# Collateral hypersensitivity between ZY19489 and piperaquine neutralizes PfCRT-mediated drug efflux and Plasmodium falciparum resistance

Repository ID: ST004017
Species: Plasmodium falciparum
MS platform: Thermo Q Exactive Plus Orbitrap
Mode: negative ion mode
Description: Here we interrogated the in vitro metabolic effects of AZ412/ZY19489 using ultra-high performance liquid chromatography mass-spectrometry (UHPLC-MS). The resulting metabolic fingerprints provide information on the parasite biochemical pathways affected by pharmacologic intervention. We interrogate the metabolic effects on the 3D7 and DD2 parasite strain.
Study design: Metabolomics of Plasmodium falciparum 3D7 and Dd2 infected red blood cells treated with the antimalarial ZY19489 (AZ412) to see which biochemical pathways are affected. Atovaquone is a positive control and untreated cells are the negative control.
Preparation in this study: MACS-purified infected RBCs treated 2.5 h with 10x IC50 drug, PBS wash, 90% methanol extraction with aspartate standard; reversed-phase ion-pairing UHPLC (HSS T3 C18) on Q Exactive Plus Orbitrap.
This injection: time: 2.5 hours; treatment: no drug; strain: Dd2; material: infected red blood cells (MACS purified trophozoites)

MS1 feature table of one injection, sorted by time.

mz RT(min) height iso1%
556.534 20.34 7.4e4 -
274.145 20.34 7.3e4 -
320.200 20.35 6.4e5 17
264.197 20.35 5.7e5 15
479.386 20.35 4.5e5 29
365.282 20.35 4.5e5 26
368.201 20.35 1.9e5 -
403.255 20.35 1.4e5 -
408.324 20.35 1.3e5 -
398.234 20.35 1.3e5 -
358.239 20.35 1.2e5 -
443.269 20.35 1.2e5 -
426.323 20.35 1.1e5 -
511.376 20.35 9.3e4 -
397.237 20.35 7.3e4 -
393.248 20.35 7.2e4 -
352.264 20.35 7.1e4 -
281.224 20.36 3.3e5 18
263.166 20.36 2.2e5 -
571.166 20.36 1.9e5 -
383.264 20.36 8.8e4 -
400.271 20.36 8.6e4 -
315.255 20.36 8.0e4 -
268.229 20.36 7.9e4 -
428.277 20.36 7.7e4 -
310.239 20.36 5.7e5 19
465.298 20.36 5.5e5 23
464.303 20.36 4.7e5 24
294.208 20.36 3.4e5 -
291.161 20.36 2.5e5 -
387.287 20.36 1.6e5 -
495.381 20.36 9.6e4 -
333.255 20.36 8.1e4 -
394.224 20.36 7.7e4 -
370.216 20.36 7.2e4 -
338.271 20.37 3.0e5 -
424.344 20.37 2.8e5 24
294.244 20.37 2.3e5 -
361.250 20.37 2.3e5 -
445.321 20.37 1.8e5 -
329.282 20.37 1.6e5 -
370.345 20.37 1.3e5 -
313.239 20.37 1.2e5 -
416.265 20.37 1.1e5 -
373.250 20.37 8.6e4 -
323.271 20.37 8.2e4 -
441.407 20.37 7.9e4 -
373.335 20.37 7.8e4 -
265.192 20.37 7.5e4 -
254.249 20.37 7.4e4 -
367.213 20.38 1.2e5 -
429.253 20.38 8.1e4 -
453.298 20.39 3.4e5 26
285.208 20.39 1.8e5 -
378.266 20.39 1.5e5 -
448.308 20.40 5.9e5 27
484.376 20.40 2.4e5 -
429.370 20.40 2.1e5 -
434.292 20.40 1.7e5 -
377.258 20.40 1.5e5 -
447.336 20.40 8.8e4 -
307.203 20.40 8.7e4 -
275.166 20.40 8.2e4 -
395.329 20.40 7.4e4 -
339.302 20.40 7.3e4 -
405.254 20.41 2.6e5 -
332.201 20.41 2.1e5 -
556.470 20.41 1.7e5 -
334.287 20.41 1.5e5 -
341.282 20.41 1.1e5 -
460.333 20.41 1.0e5 -
386.292 20.41 9.0e4 -
508.413 20.41 8.2e4 -
415.261 20.41 7.6e4 -
407.250 20.41 7.4e4 -
458.269 20.41 7.3e4 -
370.264 20.42 5.6e5 21
465.370 20.42 5.3e5 31
355.297 20.42 5.2e5 23
429.298 20.42 4.5e5 21
385.344 20.42 2.2e5 -
386.271 20.42 1.2e5 -
380.293 20.42 1.0e5 -
286.239 20.42 9.2e4 -
337.323 20.42 7.9e4 -
408.277 20.43 5.6e5 25
387.243 20.43 5.3e5 19
413.104 20.43 4.2e5 18
412.271 20.43 4.1e5 22
388.227 20.43 1.1e5 -
330.265 20.43 9.1e4 -
473.125 20.43 9.1e4 -
398.211 20.43 7.5e4 -
462.287 20.43 7.1e4 -
422.248 20.43 7.0e4 -
446.292 20.44 3.6e5 24
277.229 20.44 2.1e5 -
434.256 20.44 1.9e5 -
484.449 20.44 9.9e4 -
343.297 20.44 7.4e4 -
